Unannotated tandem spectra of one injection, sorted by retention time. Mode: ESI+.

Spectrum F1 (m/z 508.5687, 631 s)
127.110 ... 33
184.891 ... 33
226.950 ... 100
229.228 ... 40
295.959 ... 39
303.086 ... 34
304.894 ... 34
305.273 ... 43
306.896 ... 44
321.907 ... 34
375.660 ... 35
379.815 ... 49
380.987 ... 35
441.313 ... 37
464.699 ... 34
469.336 ... 34
469.378 ... 62
475.813 ... 51
499.163 ... 37
504.518 ... 34
506.348 ... 40
506.569 ... 40

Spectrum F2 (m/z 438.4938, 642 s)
174.128 ... 69
180.994 ... 100
233.014 ... 81
238.837 ... 85
242.285 ... 85
271.315 ... 52
284.818 ... 72
301.207 ... 60
354.267 ... 62
371.156 ... 62
371.705 ... 90
391.966 ... 76
407.259 ... 60
418.364 ... 79
435.097 ... 62
436.484 ... 64

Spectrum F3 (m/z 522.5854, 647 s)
142.092 ... 29
158.964 ... 25
184.889 ... 70
270.278 ... 30
270.312 ... 26
271.334 ... 34
301.207 ... 30
310.844 ... 27
317.898 ... 25
320.863 ... 77
352.912 ... 27
388.851 ... 61
402.242 ... 25
453.246 ... 28
456.880 ... 27
484.403 ... 25
491.327 ... 28
503.396 ... 27
519.351 ... 27
519.392 ... 27
519.555 ... 29
520.584 ... 100

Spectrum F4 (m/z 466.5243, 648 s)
107.966 ... 89
198.107 ... 76
226.948 ... 93
227.790 ... 100
242.273 ... 78
264.933 ... 69
352.809 ... 80
356.244 ... 73
362.935 ... 67
420.393 ... 78
464.356 ... 78

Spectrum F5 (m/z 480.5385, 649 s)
152.140 ... 68
207.864 ... 72
216.919 ... 68
242.920 ... 72
255.083 ... 68
264.269 ... 74
282.812 ... 66
314.384 ... 77
343.135 ... 74
380.229 ... 87
413.276 ... 64
440.317 ... 68
441.304 ... 91
442.324 ... 100
443.304 ... 91
477.322 ... 75
477.402 ... 68
478.545 ... 74

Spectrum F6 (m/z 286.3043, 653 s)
107.970 ... 63
128.870 ... 42
161.056 ... 44
216.920 ... 52
218.913 ... 44
219.130 ... 47
247.127 ... 71
262.902 ... 40
265.883 ... 40
284.295 ... 100
284.333 ... 52

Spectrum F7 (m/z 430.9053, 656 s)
158.964 ... 25
226.952 ... 100
227.956 ... 8
294.938 ... 4
335.951 ... 4
362.928 ... 11
405.305 ... 7
427.300 ... 6
429.313 ... 6
429.378 ... 4

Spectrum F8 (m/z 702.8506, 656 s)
158.906 ... 12
158.965 ... 48
159.962 ... 10
165.054 ... 11
177.113 ... 11
184.890 ... 11
217.072 ... 9
226.952 ... 100
263.199 ... 10
294.941 ... 17
306.149 ... 10
362.926 ... 38
362.969 ... 11
363.219 ... 10
430.913 ... 69
431.008 ... 10
431.926 ... 11
432.915 ... 10
494.575 ... 10
498.904 ... 39
530.834 ... 9
568.808 ... 10

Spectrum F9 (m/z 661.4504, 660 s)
200.945 ... 20
214.152 ... 18
216.926 ... 18
226.951 ... 100
239.095 ... 23
243.174 ... 21
244.128 ... 18
252.879 ... 19
294.940 ... 26
320.862 ... 24
350.201 ... 27
362.926 ... 22
456.842 ... 22
472.430 ... 19
506.771 ... 18
524.821 ... 29
525.828 ... 18
526.326 ... 18
564.793 ... 20
592.813 ... 23
607.415 ... 18
658.316 ... 24

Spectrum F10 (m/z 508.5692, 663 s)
175.032 ... 22
188.864 ... 26
226.951 ... 41
256.268 ... 24
270.314 ... 25
284.290 ... 39
306.884 ... 21
312.830 ... 20
356.225 ... 24
368.382 ... 20
374.862 ... 20
378.416 ... 24
395.774 ... 20
402.981 ... 22
413.262 ... 22
451.028 ... 21
469.799 ... 27
474.411 ... 21
502.506 ... 52
505.414 ... 22
506.390 ... 100
506.565 ... 53

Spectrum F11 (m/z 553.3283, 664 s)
131.137 ... 6
133.100 ... 7
224.164 ... 7
235.063 ... 8
235.127 ... 9
284.284 ... 8
352.904 ... 11
385.190 ... 7
386.148 ... 6
441.225 ... 11
462.560 ... 7
464.120 ... 7
497.280 ... 100
498.281 ... 46
499.292 ... 11
515.286 ... 10
518.621 ... 7
550.627 ... 38
550.984 ... 7
551.227 ... 10
551.586 ... 9
551.639 ... 15

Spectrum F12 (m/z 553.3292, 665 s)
226.956 ... 6
352.899 ... 4
362.923 ... 5
441.218 ... 7
497.277 ... 100
498.282 ... 28
499.285 ... 6
550.629 ... 12

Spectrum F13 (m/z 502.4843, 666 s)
83.866 ... 39
110.990 ... 56
158.960 ... 81
184.893 ... 84
226.953 ... 100
227.949 ... 56
228.951 ... 56
254.870 ... 42
294.949 ... 63
320.858 ... 59
321.873 ... 43
327.231 ... 44
362.919 ... 48
363.921 ... 41
388.850 ... 51
391.953 ... 48
430.925 ... 89
437.141 ... 42
498.686 ... 65
500.346 ... 52
500.461 ... 57
500.521 ... 87

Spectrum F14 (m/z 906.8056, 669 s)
158.964 ... 28
215.924 ... 14
222.967 ... 11
226.951 ... 100
245.119 ... 11
258.928 ... 11
288.173 ... 10
292.970 ... 9
362.924 ... 27
404.920 ... 9
430.915 ... 24
456.824 ... 11
498.898 ... 24
566.892 ... 18
634.875 ... 25
687.033 ... 10
702.867 ... 24
704.848 ... 16
770.851 ... 25
837.653 ... 29
839.623 ... 15
896.485 ... 9

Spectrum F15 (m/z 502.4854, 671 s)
135.059 ... 16
158.964 ... 19
159.964 ... 16
184.889 ... 16
226.949 ... 100
228.957 ... 14
230.933 ... 15
252.875 ... 30
320.859 ... 22
321.863 ... 15
356.284 ... 16
362.927 ... 28
385.314 ... 15
388.861 ... 37
437.182 ... 14
456.843 ... 16
475.403 ... 16
489.682 ... 15
499.363 ... 40
499.780 ... 15
500.360 ... 22
500.519 ... 18

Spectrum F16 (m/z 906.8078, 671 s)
158.964 ... 25
175.949 ... 10
226.951 ... 100
228.972 ... 9
252.874 ... 9
254.286 ... 12
294.940 ... 9
298.924 ... 11
362.921 ... 48
405.922 ... 9
430.912 ... 28
498.806 ... 11
498.895 ... 19
547.363 ... 9
566.889 ... 21
634.872 ... 13
698.752 ... 10
702.854 ... 12
770.852 ... 35
837.662 ... 14
838.846 ... 13
839.755 ... 12

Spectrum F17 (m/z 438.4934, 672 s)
184.891 ... 55
230.160 ... 89
268.968 ... 77
268.997 ... 71
301.217 ... 58
301.244 ... 54
310.830 ... 65
371.165 ... 60
384.737 ... 55
388.721 ... 86
397.986 ... 100
400.371 ... 52
413.358 ... 58
421.303 ... 63
433.462 ... 62
435.220 ... 68

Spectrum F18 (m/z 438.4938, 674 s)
149.022 ... 35
214.254 ... 87
233.004 ... 40
242.284 ... 100
286.321 ... 33
322.346 ... 43
391.143 ... 37
398.975 ... 46
411.746 ... 42

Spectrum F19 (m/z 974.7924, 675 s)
193.158 ... 11
200.950 ... 11
226.951 ... 100
227.958 ... 13
294.933 ... 17
319.223 ... 10
362.924 ... 27
363.945 ... 11
404.913 ... 10
430.919 ... 22
480.522 ... 13
494.561 ... 16
495.565 ... 11
500.302 ... 11
557.239 ... 10
566.903 ... 22
702.866 ... 18
770.860 ... 20
772.871 ... 12
838.841 ... 23
846.443 ... 12
927.675 ... 9

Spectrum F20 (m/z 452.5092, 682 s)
158.964 ... 74
192.842 ... 84
204.159 ... 78
216.923 ... 51
226.955 ... 100
259.012 ... 82
261.024 ... 92
262.031 ... 78
282.176 ... 78
294.959 ... 71
315.185 ... 84
362.931 ... 78
382.390 ... 80
387.047 ... 73
400.156 ... 84
413.184 ... 76
413.261 ... 80
430.927 ... 84
432.699 ... 82
449.194 ... 78
450.440 ... 82

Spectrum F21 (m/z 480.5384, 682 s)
156.980 ... 56
172.116 ... 56
242.285 ... 45
242.921 ... 32
254.283 ... 100
255.287 ... 76
270.321 ... 69
294.324 ... 68
324.802 ... 47
383.294 ... 47
433.271 ... 47
447.328 ... 58
451.510 ... 49
456.897 ... 55
473.037 ... 45
475.286 ... 58
477.489 ... 51
478.246 ... 72
478.324 ... 45

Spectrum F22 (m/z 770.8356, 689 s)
158.963 ... 24
226.951 ... 100
245.125 ... 12
272.301 ... 9
294.941 ... 15
336.925 ... 9
362.925 ... 40
401.360 ... 12
430.916 ... 54
435.308 ... 11
442.932 ... 11
469.933 ... 9
498.902 ... 85
564.393 ... 9
566.891 ... 63
567.894 ... 18
604.222 ... 11
634.881 ... 42
699.842 ... 9
702.856 ... 25
703.025 ... 10
768.592 ... 15

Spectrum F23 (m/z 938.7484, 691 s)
117.046 ... 9
158.963 ... 25
169.108 ... 10
216.931 ... 8
226.952 ... 100
278.205 ... 11
280.844 ... 8
294.933 ... 14
362.919 ... 22
371.251 ... 8
498.909 ... 9
518.964 ... 8
552.451 ... 9
566.886 ... 11
574.475 ... 9
606.862 ... 10
634.880 ... 25
635.895 ... 9
662.890 ... 11
697.282 ... 9
734.910 ... 10
770.850 ... 10

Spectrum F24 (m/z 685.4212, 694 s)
157.027 ... 15
183.220 ... 15
223.261 ... 15
226.950 ... 100
228.961 ... 15
265.957 ... 17
291.156 ... 15
362.926 ... 51
367.087 ... 15
375.254 ... 15
420.821 ... 28
430.911 ... 21
452.512 ... 16
467.387 ... 18
476.545 ... 17
523.595 ... 16
531.760 ... 15
532.421 ... 16
540.785 ... 15
624.704 ... 22
664.464 ... 22
683.594 ... 15

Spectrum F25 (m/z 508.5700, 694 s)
151.079 ... 60
197.925 ... 65
226.957 ... 69
227.261 ... 75
254.279 ... 68
256.264 ... 63
256.299 ... 68
277.140 ... 65
291.975 ... 59
340.375 ... 78
370.170 ... 75
379.391 ... 59
441.031 ... 59
448.351 ... 81
462.486 ... 60
463.964 ... 60
490.819 ... 81
501.115 ... 68
506.145 ... 72
506.522 ... 78
506.572 ... 100
507.018 ... 69

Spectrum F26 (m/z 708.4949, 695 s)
158.961 ... 8
192.141 ... 7
226.950 ... 12
324.088 ... 7
337.075 ... 7
378.926 ... 7
383.141 ... 8
439.204 ... 22
475.242 ... 7
495.264 ... 100
496.266 ... 31
498.277 ... 12
551.328 ... 93
552.335 ... 31
553.338 ... 10
607.385 ... 20
609.398 ... 10
663.450 ... 91
664.457 ... 43
665.463 ... 11
705.463 ... 8
706.511 ... 14

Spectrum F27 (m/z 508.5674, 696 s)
107.968 ... 68
158.961 ... 66
226.948 ... 100
228.231 ... 53
231.103 ... 64
256.261 ... 49
257.272 ... 74
257.304 ... 53
306.898 ... 51
313.135 ... 49
328.824 ... 52
370.956 ... 59
405.433 ... 59
413.261 ... 52
432.471 ... 63
439.152 ... 62
441.286 ... 49
464.963 ... 56
466.557 ... 53
491.489 ... 51
506.439 ... 62
506.566 ... 62

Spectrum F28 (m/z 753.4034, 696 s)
200.149 ... 9
226.949 ... 29
244.947 ... 10
331.178 ... 9
348.238 ... 11
362.925 ... 15
387.305 ... 9
447.088 ... 11
447.934 ... 10
456.845 ... 12
556.842 ... 9
621.665 ... 9
683.052 ... 9
684.181 ... 10
685.433 ... 100
686.431 ... 48
687.441 ... 22
695.333 ... 9
709.381 ... 29
710.380 ... 15
711.378 ... 31
712.383 ... 15

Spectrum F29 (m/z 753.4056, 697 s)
90.913 ... 6
149.126 ... 7
158.966 ... 9
216.928 ... 6
226.949 ... 20
236.153 ... 7
242.124 ... 8
398.363 ... 6
399.253 ... 7
633.297 ... 7
638.834 ... 6
663.455 ... 9
685.433 ... 100
686.438 ... 43
687.454 ... 18
702.902 ... 6
709.382 ... 12
710.386 ... 13
711.372 ... 11
712.379 ... 8
714.981 ... 6
751.505 ... 9

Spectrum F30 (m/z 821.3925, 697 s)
146.120 ... 7
156.051 ... 7
156.084 ... 8
158.968 ... 18
160.834 ... 9
161.104 ... 30
163.121 ... 12
200.958 ... 7
226.950 ... 20
243.936 ... 10
352.179 ... 8
362.919 ... 20
430.946 ... 8
505.300 ... 7
625.020 ... 9
632.036 ... 7
685.433 ... 100
686.438 ... 40
687.444 ... 8
688.457 ... 9
754.430 ... 7
760.825 ... 8

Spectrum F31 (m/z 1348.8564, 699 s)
226.949 ... 7
287.167 ... 7
320.234 ... 10
340.964 ... 9
363.918 ... 7
409.237 ... 7
498.910 ... 7
634.892 ... 10
663.465 ... 7
670.512 ... 8
676.520 ... 7
685.130 ... 7
685.436 ... 100
686.084 ... 10
686.437 ... 49
703.471 ... 9
830.679 ... 8
981.245 ... 8
1013.318 ... 7
1271.134 ... 9
1277.756 ... 9
1346.672 ... 8

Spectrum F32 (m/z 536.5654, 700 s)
160.123 ... 42
195.171 ... 34
213.806 ... 30
228.241 ... 42
284.293 ... 100
284.915 ... 37
285.305 ... 34
295.322 ... 30
298.976 ... 30
319.789 ... 39
430.888 ... 37
453.199 ... 37
471.800 ... 34
490.833 ... 34
492.549 ... 44
520.558 ... 32
525.437 ... 30
533.355 ... 43
533.837 ... 30
534.335 ... 46
534.458 ... 38
534.560 ... 34

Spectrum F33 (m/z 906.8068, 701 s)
158.966 ... 15
226.951 ... 100
227.953 ... 10
245.101 ... 13
249.150 ... 13
294.935 ... 11
318.129 ... 11
362.929 ... 29
430.913 ... 14
498.903 ... 18
537.251 ... 11
538.259 ... 10
566.262 ... 11
566.893 ... 18
607.253 ... 11
634.874 ... 23
702.869 ... 32
770.848 ... 36
838.835 ... 19
903.576 ... 45
904.568 ... 34
904.683 ... 14

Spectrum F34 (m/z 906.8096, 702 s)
158.962 ... 18
226.951 ... 100
362.926 ... 37
430.913 ... 32
431.851 ... 12
457.897 ... 12
498.901 ... 23
537.248 ... 15
538.251 ... 19
565.237 ... 18
566.881 ... 31
567.887 ... 14
625.262 ... 16
634.878 ... 63
635.886 ... 16
702.861 ... 45
770.853 ... 54
772.843 ... 13
838.842 ... 21
903.464 ... 12
903.554 ... 34
904.574 ... 39

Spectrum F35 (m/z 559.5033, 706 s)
158.971 ... 91
161.913 ... 86
226.952 ... 86
227.955 ... 75
294.928 ... 62
321.339 ... 86
353.095 ... 64
362.936 ... 84
393.353 ... 86
421.781 ... 62
431.926 ... 79
490.868 ... 68
514.192 ... 70
516.546 ... 62
519.523 ... 70
521.457 ... 80
535.287 ... 86
555.867 ... 95
556.350 ... 91
556.550 ... 98
557.487 ... 100
557.548 ... 80

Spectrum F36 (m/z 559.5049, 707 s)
107.964 ... 75
148.936 ... 96
158.959 ... 71
159.964 ... 73
216.915 ... 75
218.911 ... 79
226.950 ... 81
252.116 ... 73
324.009 ... 100
352.889 ... 77
354.889 ... 85
415.335 ... 85
425.096 ... 81
434.896 ... 71
435.884 ... 94
517.510 ... 90
525.842 ... 75
537.148 ... 73
556.443 ... 83
557.355 ... 83
557.461 ... 89
557.538 ... 73

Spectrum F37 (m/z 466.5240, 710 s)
141.164 ... 63
158.964 ... 76
195.007 ... 76
214.269 ... 70
215.255 ... 64
226.952 ... 78
228.121 ... 58
234.029 ... 54
294.936 ... 63
300.265 ... 57
338.378 ... 75
360.158 ... 52
361.182 ... 52
390.210 ... 60
395.275 ... 61
430.916 ... 48
441.798 ... 100
455.881 ... 60
462.068 ... 52
463.711 ... 69

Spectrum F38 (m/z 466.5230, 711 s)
102.852 ... 37
126.899 ... 48
132.988 ... 37
140.142 ... 42
158.957 ... 35
226.952 ... 26
228.945 ... 47
238.057 ... 34
240.261 ... 39
242.288 ... 100
254.169 ... 35
265.247 ... 34
324.372 ... 43
330.827 ... 33
337.262 ... 40
356.432 ... 37
397.018 ... 32
403.357 ... 47
408.916 ... 35
463.670 ... 32
464.364 ... 43
464.506 ... 36

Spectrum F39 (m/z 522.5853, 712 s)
149.080 ... 24
184.891 ... 21
191.059 ... 19
267.902 ... 25
268.302 ... 41
270.314 ... 50
280.315 ... 23
321.147 ... 19
387.272 ... 19
423.927 ... 20
443.683 ... 20
461.483 ... 21
473.874 ... 19
474.394 ... 20
479.397 ... 21
480.531 ... 24
484.312 ... 19
496.557 ... 20
499.150 ... 19
519.819 ... 28
520.334 ... 24
520.580 ... 100

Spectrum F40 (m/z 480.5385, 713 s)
156.916 ... 50
169.080 ... 51
217.078 ... 69
228.268 ... 51
241.936 ... 53
243.287 ... 72
256.267 ... 100
265.955 ... 51
267.154 ... 61
284.304 ... 50
315.314 ... 51
331.099 ... 49
345.241 ... 57
411.993 ... 54
418.161 ... 50
440.131 ... 50
448.083 ... 56
455.142 ... 50
477.401 ... 65
478.343 ... 51
478.495 ... 71
478.548 ... 76

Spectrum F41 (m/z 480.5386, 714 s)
158.967 ... 70
162.936 ... 80
174.938 ... 85
218.924 ... 74
226.944 ... 70
243.953 ... 72
256.265 ... 70
286.315 ... 100
295.251 ... 74
316.849 ... 81
329.197 ... 74
334.167 ... 78
339.907 ... 96
343.133 ... 83
343.199 ... 72
413.291 ... 74
441.290 ... 74
445.143 ... 96
450.801 ... 80
477.364 ... 72
478.312 ... 89
478.542 ... 76

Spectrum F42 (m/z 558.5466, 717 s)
218.916 ... 32
226.952 ... 100
291.141 ... 41
330.838 ... 35
335.310 ... 30
350.822 ... 37
352.894 ... 46
389.268 ... 31
419.236 ... 33
420.886 ... 42
422.858 ... 47
473.298 ... 31
490.450 ... 31
525.374 ... 30
526.168 ... 30
526.434 ... 80
526.812 ... 38
527.461 ... 41
555.225 ... 43
555.341 ... 74
555.583 ... 41
556.849 ... 56

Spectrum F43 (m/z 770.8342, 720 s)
90.983 ... 9
158.964 ... 22
220.129 ... 7
226.951 ... 100
227.956 ... 13
228.954 ... 8
266.048 ... 9
275.097 ... 7
294.942 ... 7
362.929 ... 22
363.003 ... 8
430.916 ... 36
498.902 ... 41
514.910 ... 8
515.398 ... 8
566.894 ... 23
596.469 ... 7
634.879 ... 11
684.593 ... 7
702.851 ... 8
709.728 ... 7
768.668 ... 10

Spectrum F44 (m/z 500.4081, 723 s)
90.981 ... 6
112.864 ... 7
125.042 ... 7
158.891 ... 7
158.966 ... 29
184.896 ... 13
189.009 ... 7
193.977 ... 7
226.951 ... 100
227.961 ... 7
229.052 ... 6
251.059 ... 6
287.302 ... 7
362.930 ... 28
364.935 ... 6
430.909 ... 7
434.191 ... 6
497.573 ... 11
498.282 ... 6
498.504 ... 7
498.882 ... 6
500.416 ... 81

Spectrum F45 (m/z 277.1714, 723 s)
153.050 ... 6
181.157 ... 7
209.878 ... 6
219.091 ... 8
267.056 ... 7
275.097 ... 7
275.127 ... 6
275.153 ... 8
277.175 ... 100

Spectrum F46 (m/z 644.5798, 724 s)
146.154 ... 28
226.952 ... 100
244.070 ... 20
313.182 ... 16
320.876 ... 19
362.924 ... 33
368.367 ... 19
369.081 ... 16
380.180 ... 16
430.918 ... 17
447.906 ... 17
447.940 ... 18
551.330 ... 23
577.503 ... 32
577.835 ... 21
587.439 ... 20
591.663 ... 22
641.458 ... 35
641.586 ... 18
641.942 ... 17
642.486 ... 22
642.526 ... 17

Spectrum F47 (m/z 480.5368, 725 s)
226.947 ... 51
229.277 ... 66
256.262 ... 56
257.221 ... 62
257.298 ... 51
263.083 ... 53
365.199 ... 66
406.850 ... 58
442.305 ... 48
478.227 ... 89
478.435 ... 100
478.544 ... 49

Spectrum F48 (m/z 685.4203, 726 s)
134.948 ... 24
158.966 ... 71
175.961 ... 24
226.951 ... 100
317.182 ... 28
354.372 ... 25
362.920 ... 45
379.914 ... 39
380.824 ... 30
459.821 ... 26
472.926 ... 23
488.781 ... 22
494.577 ... 28
525.192 ... 34
552.836 ... 23
619.530 ... 24
634.877 ... 24
681.733 ... 23
682.732 ... 32
683.319 ... 22
683.531 ... 37
683.675 ... 29

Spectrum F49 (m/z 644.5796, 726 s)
107.966 ... 59
242.921 ... 81
243.927 ... 70
284.267 ... 75
304.268 ... 62
347.196 ... 86
371.160 ... 100
430.919 ... 97
441.367 ... 59
453.166 ... 71
453.882 ... 67
456.404 ... 60
546.439 ... 60
555.478 ... 75
576.391 ... 68
578.512 ... 86
579.434 ... 65
612.333 ... 83
637.834 ... 70
641.600 ... 60
642.427 ... 92
642.588 ... 65

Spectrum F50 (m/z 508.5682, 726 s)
189.053 ... 58
226.948 ... 87
240.267 ... 46
256.265 ... 100
257.311 ... 48
284.296 ... 54
296.322 ... 46
297.303 ... 51
343.859 ... 45
371.153 ... 46
371.874 ... 47
386.864 ... 71
422.228 ... 49
425.001 ... 48
439.951 ... 67
457.136 ... 44
497.066 ... 41
505.520 ... 66
506.411 ... 44
506.520 ... 45

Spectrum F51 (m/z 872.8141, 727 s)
226.950 ... 100
292.974 ... 8
294.974 ... 13
311.213 ... 9
362.931 ... 17
430.916 ... 26
443.976 ... 10
466.344 ... 8
515.892 ... 8
566.893 ... 14
604.351 ... 8
634.875 ... 10
702.866 ... 24
703.865 ... 11
718.526 ... 8
770.852 ... 13
791.857 ... 8
806.389 ... 8
838.839 ... 12
868.579 ... 9
869.722 ... 11
869.743 ... 10

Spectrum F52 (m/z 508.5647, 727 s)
121.070 ... 43
226.953 ... 64
242.285 ... 37
244.256 ... 51
255.287 ... 50
256.260 ... 100
256.299 ... 53
284.295 ... 90
285.294 ... 42
304.969 ... 48
326.335 ... 42
339.968 ... 40
363.925 ... 41
368.388 ... 59
371.162 ... 56
437.182 ... 52
438.044 ... 52
453.804 ... 48
464.517 ... 51
469.338 ... 36
475.803 ... 40
505.515 ... 52

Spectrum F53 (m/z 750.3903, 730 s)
58.980 ... 7
157.095 ... 7
158.965 ... 23
226.952 ... 21
316.059 ... 8
362.922 ... 15
386.915 ... 7
447.893 ... 7
508.692 ... 8
573.904 ... 7
606.980 ... 8
685.441 ... 7
686.414 ... 9
709.381 ... 100
710.381 ... 50
710.489 ... 8
711.377 ... 40
712.385 ... 27
713.358 ... 8
746.845 ... 25
747.855 ... 11
748.843 ... 12

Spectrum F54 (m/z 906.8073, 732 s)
158.964 ... 20
226.953 ... 100
227.955 ... 15
260.999 ... 11
362.930 ... 31
367.916 ... 11
416.339 ... 9
430.916 ... 41
498.903 ... 32
499.901 ... 9
565.249 ... 25
566.886 ... 18
568.892 ... 15
581.273 ... 11
593.276 ... 11
634.881 ... 19
644.581 ... 9
661.312 ... 10
702.863 ... 43
770.862 ... 39
772.837 ... 15
903.564 ... 13

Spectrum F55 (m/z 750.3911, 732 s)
158.964 ... 7
226.952 ... 7
270.322 ... 5
342.771 ... 5
369.207 ... 5
390.274 ... 5
467.105 ... 6
618.896 ... 5
631.437 ... 9
685.440 ... 11
693.355 ... 5
695.362 ... 6
709.383 ... 100
710.381 ... 56
711.379 ... 39
712.387 ... 25
713.394 ... 6
713.509 ... 5
746.846 ... 7
747.703 ... 7
747.836 ... 13
748.561 ... 5

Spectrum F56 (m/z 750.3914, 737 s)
693.347 ... 5
709.380 ... 100
710.383 ... 41
711.379 ... 49
712.384 ... 15
713.380 ... 6

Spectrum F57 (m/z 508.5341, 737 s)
113.141 ... 14
158.964 ... 14
172.168 ... 11
214.213 ... 12
225.806 ... 14
226.948 ... 21
254.280 ... 13
256.264 ... 100
257.264 ... 12
258.279 ... 14
268.290 ... 12
284.292 ... 54
285.296 ... 12
326.342 ... 12
340.352 ... 13
371.160 ... 12
437.432 ... 11
452.991 ... 14
478.268 ... 14
490.507 ... 12
506.235 ... 15
506.533 ... 17

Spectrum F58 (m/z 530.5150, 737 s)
158.968 ... 27
191.160 ... 21
200.950 ... 17
206.146 ... 17
226.951 ... 100
299.847 ... 20
357.883 ... 16
362.920 ... 15
370.175 ... 23
430.917 ... 16
440.522 ... 19
479.405 ... 17
512.452 ... 19
525.396 ... 19
527.442 ... 18
527.835 ... 21
528.545 ... 60

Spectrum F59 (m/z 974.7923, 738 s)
158.964 ... 24
226.951 ... 100
294.191 ... 13
294.933 ... 10
336.918 ... 9
362.928 ... 31
430.909 ... 32
431.923 ... 12
450.200 ... 10
466.531 ... 49
467.541 ... 18
566.891 ... 11
629.421 ... 12
634.864 ... 19
699.242 ... 10
702.857 ... 33
703.874 ... 14
756.783 ... 9
770.856 ... 32
838.837 ... 26
872.565 ... 10
893.275 ... 10

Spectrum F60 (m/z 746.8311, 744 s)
693.350 ... 6
709.381 ... 100
710.387 ... 35
711.383 ... 13

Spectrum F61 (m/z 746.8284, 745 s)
226.950 ... 6
693.353 ... 5
709.379 ... 100
710.384 ... 30
711.382 ... 18

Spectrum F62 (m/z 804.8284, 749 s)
146.118 ... 34
158.966 ... 16
182.875 ... 9
226.910 ... 10
226.951 ... 100
226.988 ... 11
257.224 ... 11
295.944 ... 11
324.055 ... 9
362.928 ... 24
420.890 ... 12
430.911 ... 30
448.338 ... 9
465.232 ... 10
498.896 ... 36
566.887 ... 24
634.868 ... 35
666.828 ... 10
702.877 ... 17
736.880 ... 9
801.572 ... 9
802.057 ... 9

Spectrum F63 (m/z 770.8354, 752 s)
158.960 ... 36
186.069 ... 7
192.021 ... 7
226.947 ... 100
227.949 ... 8
294.934 ... 15
362.920 ... 39
371.148 ... 7
430.903 ... 50
431.901 ... 11
436.882 ... 9
439.133 ... 7
460.326 ... 7
498.891 ... 59
499.890 ... 12
566.879 ... 34
614.448 ... 7
634.859 ... 19
636.887 ... 7
702.843 ... 10
702.870 ... 11
715.147 ... 7

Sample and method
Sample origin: Cyanobacteria
MS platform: maXis
Preparation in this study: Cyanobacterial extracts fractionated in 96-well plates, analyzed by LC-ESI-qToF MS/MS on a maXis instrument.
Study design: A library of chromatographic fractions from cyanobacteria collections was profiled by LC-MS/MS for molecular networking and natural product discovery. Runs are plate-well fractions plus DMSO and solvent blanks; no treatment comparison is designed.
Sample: method: LC-ESI-qToF MS/MS, maXis
Data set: Cyanobacteria
